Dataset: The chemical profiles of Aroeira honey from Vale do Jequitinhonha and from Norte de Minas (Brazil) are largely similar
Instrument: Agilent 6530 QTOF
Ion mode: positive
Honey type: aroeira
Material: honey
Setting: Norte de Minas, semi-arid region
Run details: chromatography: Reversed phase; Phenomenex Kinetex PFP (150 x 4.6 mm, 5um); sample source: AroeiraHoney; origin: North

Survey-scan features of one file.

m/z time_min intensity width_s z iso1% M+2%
137.095 10.81 2.1e3 14 - - -
309.127 10.81 1.2e3 18 - - -
399.149 10.82 1.3e3 8 - - -
268.113 10.82 1.3e3 9 - - -
271.152 10.82 1.2e3 8 - - -
382.146 10.82 1.1e3 32 - - -
122.067 10.82 1.1e3 8 - - -
150.091 10.83 4.7e3 4 - - -
271.115 10.83 1.7e3 8 - - -
111.080 10.84 3.1e3 4 - - -
139.074 10.84 1.9e3 4 - - -
145.073 10.84 1.6e3 10 - - -
179.070 10.84 1.6e3 7 - - -
515.153 10.84 1.4e3 18 - - -
213.045 10.84 1.4e3 8 - - -
308.086 10.84 1.2e3 9 - - -
196.096 10.84 1.2e3 4 - - -
260.091 10.84 1.1e3 4 - - -
125.095 10.84 1.0e3 12 - - -
267.112 10.85 4.0e3 25 - - -
240.942 10.85 3.1e3 104 - - -
177.126 10.85 2.5e3 4 - - -
163.112 10.85 2.5e3 4 - - -
307.088 10.85 2.3e3 4 - - -
135.116 10.85 2.1e3 5 - - -
187.111 10.85 1.6e3 5 - - -
210.126 10.85 1.1e3 17 - - -
327.146 10.86 1.6e3 5 1 35 -
401.112 10.86 1.4e3 12 - - -
121.098 10.87 2.0e3 6 - - -
279.159 10.87 1.3e3 14 - - -
147.080 10.87 1.3e3 11 - - -
159.115 10.87 1.3e3 5 - - -
181.123 10.87 1.2e3 6 - - -
122.130 10.87 1.1e3 12 - - -
244.124 10.87 1.1e3 11 - - -
111.044 10.87 1.4e3 26 - - -
278.083 10.87 1.4e3 3 - - -
331.138 10.88 1.4e3 3 - - -
265.102 10.89 1.7e3 14 - - -
372.217 10.89 1.6e3 9 - - -
334.151 10.89 1.1e3 7 - - -
175.004 10.90 2.0e3 4 - - -
217.108 10.90 1.2e3 8 - - -
126.967 10.90 1.0e3 32 - - -
335.100 10.91 2.9e3 29 - - -
439.186 10.91 2.5e3 5 1 37 -
100.956 10.91 2.2e3 58 - - -
275.139 10.91 2.1e3 4 - - -
352.212 10.91 1.4e3 5 - - -
245.078 10.91 1.2e3 5 - - -
257.070 10.92 1.3e3 3 - - -
195.100 10.92 1.2e3 5 - - -
282.122 10.92 1.2e3 5 - - -
200.058 10.92 1.1e3 5 - - -
241.103 10.93 1.4e3 4 - - -
229.134 10.93 1.1e3 4 - - -
131.085 10.93 1.1e3 8 - - -
149.113 10.93 1.0e3 13 - - -
122.125 10.93 1.0e3 5 - - -
409.089 10.93 2.5e3 15 - - -
253.104 10.93 2.1e3 7 - - -
285.122 10.93 1.5e3 6 - - -
373.185 10.93 1.4e3 4 - - -
348.125 10.93 1.1e3 7 - - -
216.978 10.93 1.1e3 13 - - -
153.136 10.93 1.0e3 10 - - -
217.046 10.94 2.3e3 16 - - -
167.106 10.94 1.7e3 11 - - -
109.077 10.94 1.4e3 5 - - -
223.093 10.94 1.2e3 13 - - -
363.164 10.94 1.2e3 7 - - -
427.100 10.95 5.0e3 16 1 30 -
347.203 10.95 2.9e3 14 - - -
327.142 10.95 2.7e3 6 - - -
504.301 10.95 1.7e3 4 - - -
271.112 10.95 1.4e3 5 - - -
111.044 10.95 1.2e3 11 - - -
139.074 10.95 1.1e3 11 - - -
281.070 10.95 1.1e3 6 - - -
613.340 10.96 4.6e3 4 1 37 -
369.151 10.96 3.8e3 6 - - -
318.164 10.96 2.2e3 5 - - -
127.037 10.96 1.5e3 17 - - -
401.177 10.96 1.5e3 7 - - -
112.991 10.96 1.2e3 6 - - -
283.117 10.96 1.2e3 7 - - -
547.199 10.96 1.2e3 12 - - -
352.095 10.96 1.1e3 11 - - -
109.065 10.97 2.4e3 6 - - -
309.131 10.97 1.8e3 5 - - -
389.152 10.97 1.6e3 3 - - -
221.117 10.97 1.1e3 9 - - -
344.137 10.98 1.9e3 3 - - -
233.117 10.98 1.8e3 6 - - -
193.048 10.98 1.7e3 12 - - -
284.124 10.98 1.6e3 5 - - -
326.147 10.98 1.4e3 7 - - -
162.109 10.98 1.1e3 10 - - -
376.084 10.98 1.5e3 5 - - -
205.085 10.98 1.4e3 4 - - -
234.149 10.98 1.4e3 8 - - -
360.110 10.98 1.3e3 4 - - -
371.166 10.99 4.0e3 9 1 28 -
325.104 10.99 3.6e3 4 - - -
203.106 10.99 1.4e3 5 - - -
256.108 11.00 2.2e3 5 - - -
130.064 11.00 1.6e3 11 - - -
109.069 11.00 1.5e3 19 - - -
187.085 11.01 2.3e3 5 - - -
265.022 11.01 1.6e3 15 - - -
373.180 11.01 1.4e3 10 - - -
241.066 11.01 1.2e3 6 - - -
280.153 11.01 1.2e3 5 - - -
321.129 11.02 3.7e3 5 - - -
150.126 11.02 1.6e3 11 - - -
167.031 11.02 1.1e3 10 - - -
247.130 11.03 3.6e3 5 - - -
281.135 11.03 1.6e3 9 - - -
475.325 11.03 1.2e3 4 - - -
355.172 11.04 4.2e3 5 1 29 -
149.095 11.04 1.3e3 20 - - -
369.061 11.04 1.0e3 6 - - -
160.073 11.04 1.2e3 4 - - -
147.115 11.04 1.1e3 8 - - -
445.796 11.05 2.3e3 102 - - -
120.082 11.05 1.2e3 4 - - -
217.106 11.06 1.3e3 6 - - -
349.183 11.06 1.2e3 8 - - -
159.084 11.06 1.1e3 5 - - -
323.139 11.07 3.3e3 5 - - -
227.116 11.07 3.2e3 4 - - -
344.149 11.07 2.5e3 10 - - -
408.156 11.07 1.6e3 3 - - -
185.070 11.07 1.5e3 5 - - -
516.210 11.07 1.2e3 4 - - -
245.091 11.08 2.1e3 6 - - -
127.073 11.08 1.4e3 24 - - -
353.303 11.08 1.4e3 22 - - -
325.112 11.08 1.4e3 22 - - -
487.214 11.09 3.0e3 5 1 30 -
307.108 11.09 1.7e3 6 - - -
363.111 11.09 1.1e3 12 - - -
336.169 11.09 1.1e3 5 - - -
345.153 11.09 3.5e3 8 - - -
221.044 11.09 1.3e3 5 - - -
336.164 11.09 1.3e3 6 - - -
170.998 11.09 1.1e3 5 - - -
397.140 11.10 5.0e3 4 1 34 -
228.063 11.10 2.3e3 4 - - -
162.054 11.10 1.1e3 6 - - -
365.108 11.11 3.3e3 8 1 38 -
387.095 11.11 3.2e3 4 1 30 -
203.079 11.11 2.5e3 5 - - -
351.133 11.11 2.2e3 7 - - -
265.022 11.11 1.7e3 7 - - -
407.129 11.11 1.5e3 8 - - -
346.159 11.11 1.5e3 3 - - -
175.114 11.11 1.2e3 5 - - -
285.128 11.12 2.4e3 6 - - -
221.088 11.12 2.3e3 2 - - -
327.141 11.12 2.2e3 6 - - -
391.127 11.12 1.8e3 6 - - -
401.114 11.12 1.4e3 6 - - -
391.124 11.13 1.6e3 6 - - -
281.065 11.13 1.3e3 7 - - -
229.140 11.13 1.1e3 9 - - -
169.139 11.14 1.4e3 2 - - -
245.137 11.14 1.3e3 5 - - -
136.111 11.14 1.3e3 14 - - -
133.049 11.14 1.2e3 5 - - -
375.186 11.14 1.1e3 6 - - -
217.048 11.14 2.4e3 7 - - -
201.077 11.14 1.5e3 6 - - -
305.099 11.14 1.1e3 6 - - -
455.186 11.14 1.0e3 5 - - -
267.114 11.15 2.1e3 10 - - -
148.039 11.15 1.7e3 6 - - -
116.930 11.15 1.2e3 29 - - -
369.065 11.15 1.1e3 6 - - -
105.069 11.16 3.0e3 7 - - -
247.086 11.16 2.1e3 7 - - -
309.127 11.16 1.3e3 9 - - -
657.366 11.17 3.7e3 4 1 28 -
340.179 11.17 3.0e3 4 2 50 -
303.142 11.17 1.5e3 7 - - -
141.957 11.17 1.4e3 13 - - -
150.126 11.17 1.2e3 14 - - -
133.100 11.17 1.2e3 10 - - -
402.186 11.17 1.1e3 6 - - -
376.229 11.17 1.1e3 5 - - -
401.176 11.18 2.2e3 5 - - -
287.145 11.18 2.0e3 10 - - -
321.126 11.18 1.9e3 9 - - -
109.027 11.18 1.5e3 22 - - -
120.044 11.18 1.5e3 8 - - -
268.061 11.18 1.3e3 3 - - -
331.108 11.18 1.2e3 9 - - -
515.282 11.18 1.1e3 3 - - -
151.110 11.19 3.4e3 7 - - -
123.115 11.19 3.1e3 7 - - -
169.120 11.19 2.1e3 6 - - -
348.160 11.19 1.4e3 6 - - -
162.055 11.19 1.2e3 13 - - -
265.099 11.19 1.0e3 7 - - -
553.283 11.20 4.5e3 4 1 27 -
244.941 11.20 1.8e3 26 - - -
305.061 11.20 1.8e3 5 - - -
112.954 11.20 1.7e3 32 - - -
445.174 11.20 1.5e3 6 - - -
127.038 11.20 1.4e3 7 - - -
311.145 11.20 1.3e3 13 - - -
248.092 11.20 1.3e3 5 - - -
104.106 11.20 1.2e3 18 - - -
271.112 11.20 1.2e3 6 - - -
313.168 11.20 1.2e3 4 - - -
269.130 11.20 1.1e3 6 - - -
331.175 11.20 2.3e3 6 - - -
517.221 11.20 1.6e3 3 - - -
229.142 11.20 1.6e3 7 - - -
153.090 11.20 1.3e3 11 - - -
162.110 11.20 1.2e3 12 - - -
373.181 11.20 1.1e3 11 - - -
352.096 11.20 1.0e3 23 - - -
329.168 11.21 2.3e3 32 - - -
415.128 11.21 1.8e3 7 - - -
279.158 11.21 1.6e3 24 - - -
459.165 11.21 1.5e3 3 - - -
165.089 11.22 2.7e3 5 - - -
312.123 11.22 1.6e3 3 - - -
347.167 11.22 1.6e3 9 - - -
182.189 11.22 1.5e3 7 - - -
243.121 11.22 1.5e3 6 - - -
363.115 11.22 1.3e3 5 - - -
170.995 11.22 1.1e3 8 - - -
261.043 11.22 1.1e3 18 - - -
237.105 11.22 1.0e3 6 - - -
483.176 11.23 2.8e3 7 1 33 -
160.989 11.23 2.5e3 8 - - -
149.059 11.23 1.7e3 6 - - -
297.237 11.23 1.7e3 41 - - -
268.065 11.23 1.5e3 12 - - -
109.065 11.24 2.2e3 9 - - -
299.140 11.24 2.1e3 5 - - -
198.125 11.24 1.5e3 28 - - -
489.162 11.24 1.2e3 6 - - -
309.123 11.24 1.0e3 8 - - -
371.165 11.25 3.7e3 9 1 28 -
261.130 11.25 1.3e3 6 - - -
195.099 11.25 1.2e3 6 - - -
100.931 11.26 1.6e3 9 - - -
135.042 11.27 3.1e3 7 - - -
201.122 11.27 2.1e3 21 - - -
369.059 11.27 1.4e3 12 - - -
335.139 11.27 1.3e3 7 - - -
110.069 11.27 1.3e3 12 - - -
186.149 11.27 1.3e3 8 - - -
243.118 11.27 1.1e3 24 - - -
118.064 11.28 3.5e3 6 - - -
200.002 11.28 1.5e3 2 - - -
144.043 11.29 4.6e3 4 - - -
239.124 11.29 2.2e3 9 - - -
245.078 11.29 1.7e3 17 - - -
308.087 11.29 1.6e3 12 - - -
267.110 11.29 1.5e3 5 - - -
217.044 11.29 1.2e3 3 - - -
109.100 11.30 3.9e3 6 - - -
186.146 11.30 1.4e3 21 - - -
353.299 11.30 1.2e3 19 - - -
317.118 11.31 1.7e3 6 - - -
373.185 11.31 1.5e3 3 - - -
447.174 11.31 1.1e3 6 - - -
170.993 11.31 1.1e3 4 - - -
161.058 11.31 1.6e3 26 - - -
211.129 11.32 2.2e3 4 - - -
446.171 11.33 3.3e3 7 - - -
254.078 11.33 2.7e3 5 - - -
135.116 11.33 1.9e3 8 - - -
273.099 11.33 1.8e3 5 - - -
211.065 11.33 1.3e3 7 - - -
289.120 11.33 1.3e3 4 - - -
267.118 11.34 3.9e3 6 1 17 -
417.143 11.34 1.6e3 8 - - -
167.033 11.34 1.5e3 12 - - -
364.233 11.34 1.4e3 5 - - -
299.102 11.34 1.4e3 7 - - -
349.178 11.34 1.3e3 5 - - -
200.107 11.34 1.3e3 4 - - -
255.084 11.34 1.1e3 7 - - -
153.127 11.35 2.3e3 6 - - -
141.090 11.35 1.4e3 6 - - -
159.082 11.35 1.3e3 18 - - -
143.062 11.35 1.3e3 5 - - -
382.147 11.35 1.2e3 5 - - -
300.081 11.35 1.1e3 3 - - -
217.049 11.35 1.1e3 3 - - -
227.126 11.35 1.1e3 4 - - -
271.151 11.36 2.0e3 6 - - -
111.088 11.36 1.5e3 21 - - -
417.207 11.36 1.4e3 8 - - -
144.079 11.36 1.1e3 18 - - -
362.190 11.36 3.0e3 5 - - -
121.098 11.36 1.8e3 20 - - -
348.120 11.37 2.0e3 23 - - -
701.392 11.37 1.6e3 4 1 57 -
325.119 11.37 1.2e3 5 - - -
217.103 11.37 1.1e3 17 - - -
315.154 11.38 2.3e3 21 - - -
136.111 11.38 1.7e3 15 - - -
428.103 11.38 1.2e3 11 - - -
388.163 11.39 2.9e3 6 - - -
367.141 11.39 2.8e3 5 - - -
240.991 11.39 1.8e3 5 - - -
179.069 11.39 1.1e3 4 - - -
236.046 11.40 2.4e3 5 - - -
483.168 11.40 2.3e3 5 - - -
262.975 11.40 1.9e3 6 - - -
271.087 11.40 1.8e3 5 - - -
191.001 11.40 1.7e3 4 - - -
303.146 11.40 1.6e3 13 - - -
117.988 11.40 1.2e3 7 - - -
209.113 11.40 1.1e3 8 - - -
233.069 11.40 1.1e3 9 - - -
137.962 11.40 1.1e3 12 - - -
211.087 11.40 1.0e3 4 - - -
108.054 11.41 3.3e3 6 - - -
264.053 11.41 3.2e3 6 - - -
265.036 11.41 3.0e3 6 - - -
217.035 11.41 2.8e3 6 - - -
375.074 11.41 2.3e3 5 - - -
347.170 11.41 2.3e3 7 - - -
420.200 11.41 1.7e3 7 - - -
369.100 11.41 1.7e3 3 - - -
451.020 11.41 1.7e3 5 - - -
151.109 11.41 1.4e3 5 - - -
133.099 11.41 1.4e3 7 - - -
106.039 11.41 1.3e3 5 - - -
194.117 11.41 1.2e3 5 - - -
127.977 11.41 1.1e3 5 - - -
391.137 11.41 1.1e3 5 - - -
311.107 11.41 1.1e3 5 - - -
559.113 11.41 4.6e3 3 - - -
193.015 11.41 4.5e3 4 - - -
385.079 11.41 3.7e3 5 - - -
597.308 11.41 3.2e3 4 1 39 -
389.116 11.41 3.0e3 4 - - -
221.064 11.41 2.9e3 4 - - -
365.102 11.41 2.3e3 9 - - -
227.011 11.41 2.3e3 5 - - -
575.089 11.41 2.3e3 4 - - -
107.046 11.41 2.0e3 6 - - -
455.032 11.41 1.8e3 4 - - -
249.073 11.41 1.7e3 7 - - -
202.009 11.41 1.5e3 5 - - -
384.191 11.41 1.4e3 8 - - -
186.041 11.41 1.4e3 4 - - -
223.062 11.41 1.3e3 5 - - -
180.992 11.41 1.3e3 4 - - -
399.075 11.41 1.3e3 6 - - -
161.025 11.41 1.3e3 4 - - -
553.189 11.41 1.2e3 3 - - -
327.133 11.41 1.1e3 7 - - -
425.160 11.41 1.1e3 6 - - -
364.113 11.41 1.0e3 6 - - -
225.014 11.42 4.4e3 4 - - -
210.967 11.42 4.2e3 6 - - -
439.054 11.42 3.8e3 4 1 38 -
220.024 11.42 3.4e3 5 - - -
377.086 11.42 3.3e3 4 - - -
177.991 11.42 3.2e3 5 - - -
163.005 11.42 2.8e3 4 - - -
521.162 11.42 2.8e3 4 - - -
329.166 11.42 2.7e3 8 - - -
378.085 11.42 2.0e3 3 - - -
423.078 11.42 1.8e3 3 - - -
348.115 11.42 1.7e3 5 - - -
211.060 11.42 1.6e3 5 - - -
287.016 11.42 1.6e3 6 - - -
222.020 11.42 1.5e3 5 - - -
581.108 11.42 1.5e3 3 - - -
334.146 11.42 1.4e3 4 - - -
105.032 11.42 1.4e3 5 - - -
252.060 11.42 1.4e3 5 - - -
337.088 11.42 1.3e3 5 - - -
213.040 11.42 1.3e3 7 - - -
307.048 11.42 1.2e3 3 - - -
373.138 11.42 1.1e3 5 - - -
462.154 11.42 1.1e3 3 - - -
110.067 11.42 1.1e3 5 - - -
313.172 11.42 1.0e3 5 - - -
178.998 11.43 2.9e3 5 - - -
255.116 11.43 2.9e3 4 - - -
398.115 11.43 1.9e3 4 - - -
223.026 11.43 1.6e3 4 - - -
320.117 11.43 1.5e3 2 - - -
150.125 11.43 1.3e3 8 - - -
245.075 11.43 1.3e3 4 - - -
226.015 11.43 1.3e3 4 - - -
132.992 11.43 1.2e3 4 - - -
323.136 11.43 1.1e3 3 - - -
